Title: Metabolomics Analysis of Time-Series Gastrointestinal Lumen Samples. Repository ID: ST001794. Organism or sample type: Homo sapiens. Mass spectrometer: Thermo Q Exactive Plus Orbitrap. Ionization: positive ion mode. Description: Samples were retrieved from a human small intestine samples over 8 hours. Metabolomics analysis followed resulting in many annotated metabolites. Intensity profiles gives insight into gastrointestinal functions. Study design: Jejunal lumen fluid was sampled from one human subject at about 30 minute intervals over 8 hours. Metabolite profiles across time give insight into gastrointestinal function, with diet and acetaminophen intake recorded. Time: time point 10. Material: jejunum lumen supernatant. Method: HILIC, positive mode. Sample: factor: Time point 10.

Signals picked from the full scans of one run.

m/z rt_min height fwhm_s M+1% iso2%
647.2720 1.53 3.5e5 1 - -
214.1507 1.53 3.3e5 3 - -
530.3700 1.53 2.9e5 3 - -
301.1190 1.54 1.9e6 3 17 -
382.2713 1.54 9.0e5 1 - -
345.1276 1.54 7.1e5 2 24 -
125.0964 1.54 4.3e5 2 - -
236.0922 1.54 4.2e5 2 - -
144.1023 1.54 1.7e6 2 - -
142.1230 1.54 1.2e6 2 - -
380.2553 1.54 1.1e6 2 - -
335.1609 1.54 5.2e5 2 - -
153.0914 1.54 4.1e5 2 - -
126.0916 1.54 4.1e5 2 - -
152.1074 1.54 3.7e5 3 - -
107.0858 1.54 3.3e5 2 - -
102.1279 1.55 1.4e6 5 - -
330.1583 1.55 1.0e6 3 - -
378.2032 1.55 7.6e5 3 21 -
399.2287 1.55 5.6e5 2 27 -
329.1502 1.55 5.4e5 2 - -
331.1662 1.56 1.2e6 3 21 -
397.2130 1.56 6.5e5 2 22 -
214.0319 1.56 5.5e5 6 - -
301.1554 1.57 7.9e5 4 20 -
245.0885 1.57 5.1e5 2 - -
330.3009 1.57 5.1e5 2 - -
60.0447 1.57 1.2e6 1 2 -
97.0399 1.57 1.0e6 2 - -
468.2828 1.58 1.1e6 3 27 -
86.0602 1.58 5.0e5 2 - -
61.0400 1.58 4.5e5 66 - -
374.3062 1.58 3.2e5 3 31 -
74.0966 1.59 1.9e6 2 - -
392.3169 1.59 5.4e5 3 32 -
513.3407 1.59 4.4e5 3 28 -
437.3746 1.59 4.3e5 3 41 -
214.0356 1.59 3.7e5 3 - -
74.0966 1.61 1.8e6 1 - -
77.0388 1.61 1.4e6 5 - -
